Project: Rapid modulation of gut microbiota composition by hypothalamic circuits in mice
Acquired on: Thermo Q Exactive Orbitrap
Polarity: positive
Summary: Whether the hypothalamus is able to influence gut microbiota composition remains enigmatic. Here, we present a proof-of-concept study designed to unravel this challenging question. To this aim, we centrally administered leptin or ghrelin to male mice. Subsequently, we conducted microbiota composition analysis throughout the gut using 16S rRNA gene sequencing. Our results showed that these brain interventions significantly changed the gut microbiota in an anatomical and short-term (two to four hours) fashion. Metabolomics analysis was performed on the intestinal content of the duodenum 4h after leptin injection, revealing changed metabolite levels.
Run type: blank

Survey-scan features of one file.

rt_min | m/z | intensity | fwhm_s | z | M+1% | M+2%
29.64 | 94.0525 | 4.9e5 | 16 | - | - | -
29.64 | 83.0407 | 1.8e5 | 26 | - | - | -
29.64 | 187.0866 | 2.3e4 | 123 | - | - | -
29.64 | 110.0570 | 2.2e4 | 32 | - | - | -
29.64 | 434.3257 | 2.0e4 | 35 | - | - | -
29.64 | 208.1332 | 1.8e4 | 19 | - | - | -
29.70 | 76.0394 | 4.0e5 | 49 | - | - | -
29.70 | 638.5701 | 2.5e4 | 32 | - | - | -
29.70 | 424.3055 | 2.3e4 | 55 | - | - | -
29.70 | 177.1022 | 2.2e4 | 42 | - | - | -
29.70 | 277.2006 | 2.0e4 | 55 | - | - | -
29.70 | 441.3397 | 1.8e4 | 19 | - | - | -
29.70 | 120.0380 | 1.8e4 | 26 | - | - | -
29.70 | 137.1034 | 1.7e4 | 29 | - | - | -
29.70 | 224.1279 | 1.6e4 | 29 | - | - | -
29.70 | 214.1185 | 1.4e4 | 42 | - | - | -
29.75 | 96.0573 | 6.5e4 | 16 | - | - | -
29.75 | 204.1229 | 4.4e4 | 20 | - | - | -
29.75 | 126.0219 | 3.7e4 | 94 | - | - | -
29.75 | 138.9064 | 2.2e4 | 123 | - | - | -
29.75 | 227.1751 | 1.5e4 | 23 | - | - | -
29.81 | 79.9898 | 4.5e5 | 19 | - | - | -
29.81 | 162.1125 | 6.2e4 | 23 | - | - | -
29.81 | 533.3245 | 2.0e4 | 52 | - | - | -
29.81 | 156.1132 | 1.9e4 | 42 | - | - | -
29.81 | 121.0589 | 1.9e4 | 77 | - | - | -
29.86 | 95.0632 | 5.2e4 | 94 | - | - | -
29.86 | 348.2893 | 1.9e4 | 29 | - | - | -
29.97 | 92.0592 | 1.9e4 | 48 | - | - | -
30.02 | 79.9898 | 3.5e5 | 13 | - | - | -
30.13 | 122.0712 | 1.9e4 | 94 | - | - | -
30.13 | 231.1702 | 1.5e4 | 36 | - | - | -
30.19 | 84.0574 | 5.1e5 | 64 | - | - | -
30.19 | 79.9898 | 4.1e5 | 42 | - | - | -
30.19 | 83.0580 | 4.0e5 | 71 | - | - | -
30.19 | 83.0553 | 8.2e4 | 42 | - | - | -
30.19 | 114.0625 | 4.8e4 | 26 | - | - | -
30.19 | 130.0651 | 2.1e4 | 152 | - | - | -
30.19 | 118.9854 | 1.5e4 | 32 | - | - | -
30.24 | 137.9483 | 2.1e4 | 87 | - | - | -
30.24 | 211.1077 | 1.9e4 | 61 | - | - | -
30.24 | 254.1596 | 1.6e4 | 42 | - | - | -
30.29 | 94.0525 | 4.7e5 | 23 | - | - | -
30.29 | 96.0637 | 4.4e5 | 32 | - | - | -
30.29 | 82.0526 | 7.2e4 | 19 | - | - | -
30.29 | 137.0512 | 2.6e4 | 55 | - | - | -
30.29 | 179.1178 | 2.3e4 | 155 | - | - | -
30.29 | 424.3052 | 1.8e4 | 77 | - | - | -
30.29 | 713.0652 | 1.5e4 | 32 | - | - | -
30.35 | 60.0811 | 2.9e5 | 55 | - | - | -
30.35 | 62.0603 | 2.3e5 | 52 | - | - | -
30.35 | 132.1070 | 2.3e4 | 42 | - | - | -
30.35 | 283.2821 | 2.2e4 | 64 | - | - | -
30.35 | 134.1062 | 1.8e4 | 97 | - | - | -
30.35 | 147.1145 | 1.8e4 | 55 | - | - | -
30.35 | 183.0916 | 1.7e4 | 48 | - | - | -
30.35 | 195.1130 | 1.6e4 | 16 | - | - | -
30.45 | 96.0637 | 4.1e5 | 19 | - | - | -
30.45 | 82.0526 | 6.5e4 | 10 | - | - | -
30.45 | 154.0862 | 2.4e4 | 148 | - | - | -
30.45 | 114.0994 | 1.7e4 | 32 | - | - | -
30.51 | 66.0340 | 1.7e5 | 36 | - | - | -
30.51 | 132.0967 | 2.5e4 | 32 | - | - | -
30.51 | 184.1080 | 1.9e4 | 39 | - | - | -
30.51 | 350.3261 | 1.5e4 | 29 | - | - | -
30.51 | 133.0795 | 1.3e4 | 16 | - | - | -
30.56 | 94.0525 | 4.5e5 | 39 | - | - | -
30.56 | 123.0552 | 3.3e5 | 26 | - | - | -
30.56 | 98.0600 | 2.8e5 | 97 | - | - | -
30.56 | 140.1070 | 1.8e4 | 39 | - | - | -
30.56 | 186.0874 | 1.5e4 | 35 | - | - | -
30.62 | 229.1544 | 3.3e4 | 116 | - | - | -
30.62 | 221.0256 | 2.9e4 | 87 | - | - | -
30.62 | 112.8956 | 2.7e4 | 77 | - | - | -
30.62 | 680.4785 | 2.3e4 | 120 | - | - | -
30.62 | 132.0909 | 1.6e4 | 29 | - | - | -
30.67 | 61.0844 | 2.3e4 | 245 | - | - | -
30.67 | 174.1125 | 1.3e4 | 19 | - | - | -
30.72 | 83.0808 | 1.7e5 | 35 | - | - | -
30.72 | 163.0865 | 1.8e4 | 26 | - | - | -
30.72 | 138.1026 | 1.5e4 | 23 | - | - | -
30.78 | 202.1801 | 2.1e4 | 97 | - | - | -
30.78 | 128.1433 | 2.1e4 | 126 | - | - | -
30.78 | 159.1128 | 1.7e4 | 65 | - | - | -
30.78 | 391.2838 | 1.2e4 | 19 | - | - | -
30.83 | 83.0583 | 3.5e5 | 26 | - | - | -
30.83 | 82.0526 | 7.2e4 | 16 | - | - | -
30.83 | 162.1124 | 4.4e4 | 19 | - | - | -
30.83 | 204.1229 | 3.2e4 | 39 | - | - | -
30.83 | 137.0510 | 2.6e4 | 48 | - | - | -
30.83 | 139.1231 | 1.5e4 | 48 | - | - | -
30.88 | 139.1190 | 4.5e5 | 177 | - | - | -
30.88 | 60.0811 | 3.0e5 | 19 | - | - | -
30.88 | 110.0599 | 4.5e4 | 45 | - | - | -
30.88 | 167.0927 | 1.9e4 | 100 | - | - | -
30.88 | 228.1284 | 1.7e4 | 23 | - | - | -
30.88 | 146.0965 | 1.5e4 | 23 | - | - | -
30.88 | 74.0713 | 1.5e4 | 26 | - | - | -
30.94 | 72.0808 | 4.3e5 | 42 | - | - | -
30.94 | 76.0394 | 3.8e5 | 52 | - | - | -
30.94 | 66.0340 | 1.6e5 | 35 | - | - | -
30.94 | 123.0996 | 4.2e4 | 87 | - | - | -
30.94 | 114.0700 | 4.0e4 | 58 | - | - | -
30.94 | 140.0704 | 3.1e4 | 71 | - | - | -
30.94 | 146.0923 | 2.0e4 | 52 | - | - | -
30.94 | 225.1232 | 2.0e4 | 52 | - | - | -
30.94 | 194.0069 | 1.9e4 | 39 | - | - | -
30.94 | 185.1033 | 1.8e4 | 42 | - | - | -
30.94 | 393.2969 | 1.5e4 | 32 | - | - | -
30.94 | 61.0480 | 1.3e4 | 32 | - | - | -
30.99 | 96.0637 | 4.5e5 | 42 | - | - | -
30.99 | 83.0395 | 1.4e5 | 74 | - | - | -
30.99 | 83.0801 | 1.1e5 | 16 | - | - | -
30.99 | 96.0574 | 6.7e4 | 77 | - | - | -
30.99 | 114.0621 | 5.1e4 | 52 | - | - | -
30.99 | 392.3153 | 1.9e4 | 74 | - | - | -
31.05 | 338.2533 | 1.5e4 | 52 | - | - | -
31.10 | 83.0422 | 8.0e4 | 19 | - | - | -
31.10 | 121.0589 | 2.0e4 | 32 | - | - | -
31.10 | 133.0317 | 2.0e4 | 58 | - | - | -
31.10 | 268.1390 | 1.7e4 | 23 | - | - | -
31.10 | 212.1391 | 1.6e4 | 32 | - | - | -
31.10 | 144.1384 | 1.5e4 | 29 | - | - | -
31.10 | 207.0854 | 1.4e4 | 35 | - | - | -
31.15 | 282.1003 | 1.5e4 | 32 | - | - | -
31.21 | 84.0573 | 5.0e5 | 23 | - | - | -
31.21 | 79.9898 | 4.2e5 | 32 | - | - | -
31.21 | 123.0552 | 3.5e5 | 23 | - | - | -
31.21 | 60.0811 | 2.8e5 | 23 | - | - | -
31.21 | 103.0503 | 2.1e4 | 87 | - | - | -
31.21 | 109.0761 | 2.1e4 | 16 | - | - | -
31.21 | 105.0444 | 1.8e4 | 29 | - | - | -
31.21 | 521.3353 | 1.7e4 | 35 | - | - | -
31.21 | 146.0600 | 1.7e4 | 45 | - | - | -
31.21 | 212.1029 | 1.7e4 | 39 | - | - | -
31.21 | 105.0451 | 1.5e4 | 29 | - | - | -
31.26 | 94.0525 | 4.2e5 | 26 | - | - | -
31.26 | 76.0394 | 3.8e5 | 32 | - | - | -
31.26 | 82.0526 | 8.2e4 | 29 | - | - | -
31.26 | 162.0761 | 2.0e4 | 48 | - | - | -
31.26 | 147.1147 | 1.6e4 | 16 | - | - | -
31.31 | 83.0404 | 1.7e5 | 42 | - | - | -
31.31 | 222.1344 | 2.3e4 | 119 | - | - | -
31.31 | 608.3840 | 1.8e4 | 55 | - | - | -
31.31 | 283.1034 | 1.7e4 | 81 | - | - | -
31.31 | 138.1026 | 1.6e4 | 23 | - | - | -
31.37 | 146.1369 | 1.9e4 | 58 | - | - | -
31.37 | 157.1335 | 1.6e4 | 45 | - | - | -
31.37 | 85.0765 | 1.5e4 | 123 | - | - | -
31.42 | 244.1905 | 2.2e4 | 145 | - | - | -
31.42 | 120.0905 | 2.0e4 | 61 | - | - | -
31.42 | 182.1540 | 1.8e4 | 48 | - | - | -
31.42 | 254.1595 | 1.6e4 | 36 | - | - | -
31.42 | 183.0916 | 1.5e4 | 35 | - | - | -
31.48 | 90.0943 | 4.9e4 | 161 | - | - | -
31.48 | 186.1237 | 1.5e4 | 32 | - | - | -
31.53 | 83.0806 | 1.9e5 | 45 | - | - | -
31.53 | 61.0399 | 1.8e5 | 39 | - | - | -
31.53 | 95.0853 | 2.3e4 | 116 | - | - | -
31.53 | 183.8965 | 2.2e4 | 39 | - | - | -
31.53 | 146.0923 | 2.0e4 | 71 | - | - | -
31.53 | 292.2266 | 1.6e4 | 42 | - | - | -
31.53 | 225.1960 | 1.5e4 | 26 | - | - | -
31.58 | 102.0913 | 4.9e5 | 71 | - | - | -
31.58 | 84.0574 | 4.8e5 | 87 | - | - | -
31.58 | 96.0637 | 4.3e5 | 29 | - | - | -
31.58 | 96.0574 | 6.8e4 | 90 | - | - | -
31.58 | 112.0393 | 1.9e4 | 23 | - | - | -
31.58 | 120.0379 | 1.6e4 | 29 | - | - | -
31.58 | 188.1394 | 1.5e4 | 26 | - | - | -
31.64 | 83.0580 | 4.3e5 | 74 | - | - | -
31.64 | 81.0258 | 4.9e4 | 84 | - | - | -
31.64 | 195.1130 | 1.5e4 | 45 | - | - | -
31.64 | 273.1671 | 1.4e4 | 26 | - | - | -
31.69 | 137.0511 | 2.6e4 | 26 | - | - | -
31.69 | 192.1018 | 2.4e4 | 129 | - | - | -
31.69 | 277.2007 | 1.6e4 | 74 | - | - | -
31.74 | 122.0712 | 2.0e4 | 42 | - | - | -
31.74 | 206.1387 | 1.6e4 | 23 | - | - | -
31.74 | 189.0524 | 1.6e4 | 42 | - | - | -
31.74 | 220.9773 | 1.5e4 | 42 | - | - | -
31.80 | 60.0811 | 2.9e5 | 58 | - | - | -
31.80 | 66.0340 | 1.6e5 | 39 | - | - | -
31.80 | 194.0923 | 2.2e4 | 61 | - | - | -
31.80 | 172.1079 | 1.9e4 | 90 | - | - | -
31.80 | 159.1127 | 1.8e4 | 16 | - | - | -
31.80 | 424.3054 | 1.8e4 | 16 | - | - | -
31.80 | 480.3680 | 1.7e4 | 65 | - | - | -
31.80 | 336.3103 | 1.6e4 | 81 | - | - | -
31.80 | 388.3052 | 1.3e4 | 23 | - | - | -
31.85 | 96.0637 | 4.2e5 | 26 | - | - | -
31.85 | 114.0704 | 3.9e4 | 19 | - | - | -
31.85 | 127.9621 | 2.6e4 | 90 | - | - | -
31.85 | 168.1131 | 1.8e4 | 110 | - | - | -
31.85 | 148.1120 | 1.8e4 | 16 | - | - | -
31.91 | 123.0552 | 3.2e5 | 45 | - | - | -
31.91 | 83.0805 | 1.5e5 | 35 | - | - | -
31.91 | 114.0708 | 4.3e4 | 16 | - | - | -
31.91 | 83.0711 | 2.8e4 | 90 | - | - | -
31.91 | 138.9063 | 2.5e4 | 23 | - | - | -
